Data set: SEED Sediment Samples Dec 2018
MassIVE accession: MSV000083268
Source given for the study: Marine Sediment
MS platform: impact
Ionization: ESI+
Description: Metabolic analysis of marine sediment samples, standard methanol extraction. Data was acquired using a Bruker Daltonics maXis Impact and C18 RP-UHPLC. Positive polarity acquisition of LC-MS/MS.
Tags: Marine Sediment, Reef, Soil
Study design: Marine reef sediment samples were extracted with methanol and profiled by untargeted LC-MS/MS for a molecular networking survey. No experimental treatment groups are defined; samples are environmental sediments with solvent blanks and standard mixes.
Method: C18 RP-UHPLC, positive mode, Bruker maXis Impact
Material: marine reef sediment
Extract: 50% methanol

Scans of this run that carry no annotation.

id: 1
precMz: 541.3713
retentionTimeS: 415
mzs: [89.060, 133.086, 227.200, 228.203, 229.205, 538.317, 538.821, 539.319]
intensities: [40, 54, 999, 166, 21, 64, 22, 27]

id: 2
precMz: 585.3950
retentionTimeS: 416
mzs: [89.059, 133.085, 144.074, 174.072, 177.113, 227.200, 228.204, 229.205, 333.190, 519.314, 558.016, 582.346, 582.844, 583.347]
intensities: [51, 57, 23, 31, 34, 999, 175, 23, 35, 37, 30, 106, 55, 38]

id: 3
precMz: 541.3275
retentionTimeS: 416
mzs: [89.060, 133.085, 174.072, 177.112, 227.200, 228.204, 538.319, 538.821, 539.324, 541.327]
intensities: [12, 18, 7, 9, 290, 45, 18, 13, 8, 999]

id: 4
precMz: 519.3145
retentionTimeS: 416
mzs: [89.060, 133.086, 196.084, 227.200, 228.204, 229.207, 516.305, 516.807, 517.307, 519.313]
intensities: [14, 16, 7, 323, 57, 7, 23, 13, 8, 999]

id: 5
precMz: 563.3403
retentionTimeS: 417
mzs: [89.059, 133.085, 227.201, 228.202, 233.072, 307.263, 483.268, 483.768, 497.304, 497.802, 505.281, 560.332, 560.833, 563.339]
intensities: [13, 12, 224, 32, 18, 37, 11, 11, 83, 37, 15, 18, 15, 999]

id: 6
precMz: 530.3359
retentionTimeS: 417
mzs: [189.043, 227.200, 228.204, 233.069, 277.097, 333.187, 475.287, 483.269, 483.774, 497.301, 497.800, 498.300, 505.283, 505.783]
intensities: [61, 999, 140, 116, 61, 51, 64, 149, 59, 330, 151, 71, 109, 56]

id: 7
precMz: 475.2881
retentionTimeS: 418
mzs: [89.060, 133.085, 174.071, 196.085, 218.098, 227.200, 228.203, 233.069, 472.278, 472.780, 475.287]
intensities: [39, 34, 23, 26, 18, 754, 120, 23, 56, 40, 999]

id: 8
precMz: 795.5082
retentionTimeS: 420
mzs: [227.200, 228.203, 795.509]
intensities: [10, 7, 999]

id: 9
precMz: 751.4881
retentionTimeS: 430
mzs: [749.463, 751.482]
intensities: [58, 999]

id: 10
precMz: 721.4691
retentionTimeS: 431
mzs: [133.092, 227.197, 307.264, 719.486, 721.470]
intensities: [16, 16, 18, 13, 999]

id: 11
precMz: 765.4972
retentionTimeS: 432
mzs: [228.202, 307.262, 765.500]
intensities: [31, 116, 999]

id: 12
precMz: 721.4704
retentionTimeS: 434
mzs: [133.086, 307.261, 308.264, 719.434, 721.470]
intensities: [62, 138, 50, 96, 999]

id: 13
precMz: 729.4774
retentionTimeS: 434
mzs: [89.058, 133.086, 227.201, 709.423, 727.438, 727.941, 729.480]
intensities: [29, 32, 77, 31, 45, 47, 999]

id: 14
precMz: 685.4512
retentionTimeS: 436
mzs: [89.060, 133.085, 227.202, 228.200, 307.256, 308.271, 683.410, 683.913, 685.450]
intensities: [85, 128, 105, 53, 65, 53, 170, 134, 999]

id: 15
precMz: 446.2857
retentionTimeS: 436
mzs: [89.061, 443.293, 443.774, 444.302, 446.282]
intensities: [116, 245, 186, 179, 999]

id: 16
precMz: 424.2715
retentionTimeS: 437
mzs: [133.084, 233.073, 277.096, 324.325, 421.285, 424.272]
intensities: [140, 183, 153, 999, 154, 818]

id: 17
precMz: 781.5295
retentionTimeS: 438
mzs: [303.229, 307.266, 738.764, 749.954, 767.448, 779.472, 781.529]
intensities: [35, 14, 12, 11, 14, 13, 999]

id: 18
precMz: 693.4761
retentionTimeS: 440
mzs: [133.087, 303.230, 304.236, 307.265, 650.717, 657.357, 690.448, 691.420, 693.477]
intensities: [34, 26, 16, 10, 10, 12, 11, 14, 999]

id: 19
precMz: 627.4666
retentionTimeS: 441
mzs: [89.057, 133.087, 177.108, 241.217, 242.220, 303.231, 307.261, 480.001, 542.013, 560.020, 590.366, 624.035, 625.031, 625.399]
intensities: [79, 155, 61, 302, 72, 115, 92, 51, 95, 122, 54, 999, 211, 59]

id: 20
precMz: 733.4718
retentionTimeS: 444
mzs: [89.060, 303.234, 307.263, 730.432, 731.452, 733.471]
intensities: [37, 32, 32, 45, 41, 999]

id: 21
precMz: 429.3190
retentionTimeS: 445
mzs: [80.948, 311.294, 312.299, 429.319]
intensities: [18, 209, 72, 999]

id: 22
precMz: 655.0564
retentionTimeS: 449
mzs: [81.070, 89.058, 137.135, 144.076, 177.110, 227.202, 307.265, 569.320, 625.375, 640.042, 652.718, 653.391, 655.052]
intensities: [81, 76, 48, 54, 56, 184, 119, 57, 59, 49, 119, 95, 999]

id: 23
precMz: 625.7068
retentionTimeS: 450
mzs: [331.955, 393.970, 413.979, 415.974, 475.992, 477.990, 478.987, 540.006, 541.006, 558.017, 622.029, 623.033, 624.033, 625.704]
intensities: [43, 80, 37, 38, 36, 80, 33, 144, 96, 61, 923, 999, 195, 157]

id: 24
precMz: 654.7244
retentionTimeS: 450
mzs: [89.057, 95.084, 133.087, 307.261, 308.272, 527.105, 569.320, 596.350, 610.693, 611.026, 611.358, 640.386, 651.407, 654.720]
intensities: [50, 49, 50, 143, 49, 46, 94, 84, 164, 96, 127, 57, 58, 999]

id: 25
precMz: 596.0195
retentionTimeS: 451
mzs: [89.059, 95.085, 109.100, 133.086, 161.131, 189.167, 227.200, 307.263, 308.271, 481.260, 525.290, 594.016, 594.348, 596.019]
intensities: [116, 125, 50, 96, 46, 50, 157, 132, 86, 54, 57, 58, 69, 999]

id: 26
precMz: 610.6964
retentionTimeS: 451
mzs: [89.059, 133.084, 177.110, 307.263, 308.266, 354.079, 481.263, 525.292, 566.660, 566.999, 594.044, 608.387, 609.022, 610.692]
intensities: [29, 32, 25, 45, 37, 24, 44, 38, 29, 58, 26, 25, 36, 999]

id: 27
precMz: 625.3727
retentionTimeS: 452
mzs: [393.970, 475.993, 477.988, 540.006, 541.009, 558.017, 622.028, 623.031, 625.371]
intensities: [23, 22, 42, 110, 27, 37, 999, 261, 21]

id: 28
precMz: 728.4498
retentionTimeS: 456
mzs: [89.060, 95.086, 133.086, 177.116, 221.138, 307.265, 308.269, 309.274, 437.242, 662.917, 709.760, 725.436, 725.939, 728.446]
intensities: [31, 11, 41, 9, 8, 147, 31, 9, 10, 11, 12, 20, 8, 999]

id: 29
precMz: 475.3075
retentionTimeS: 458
mzs: [103.077, 333.189, 472.296, 473.315, 475.307]
intensities: [42, 23, 84, 39, 999]

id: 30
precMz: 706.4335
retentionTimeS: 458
mzs: [95.083, 133.085, 307.262, 308.263, 309.277, 354.084, 507.269, 640.404, 706.432]
intensities: [15, 19, 85, 23, 14, 23, 26, 20, 999]
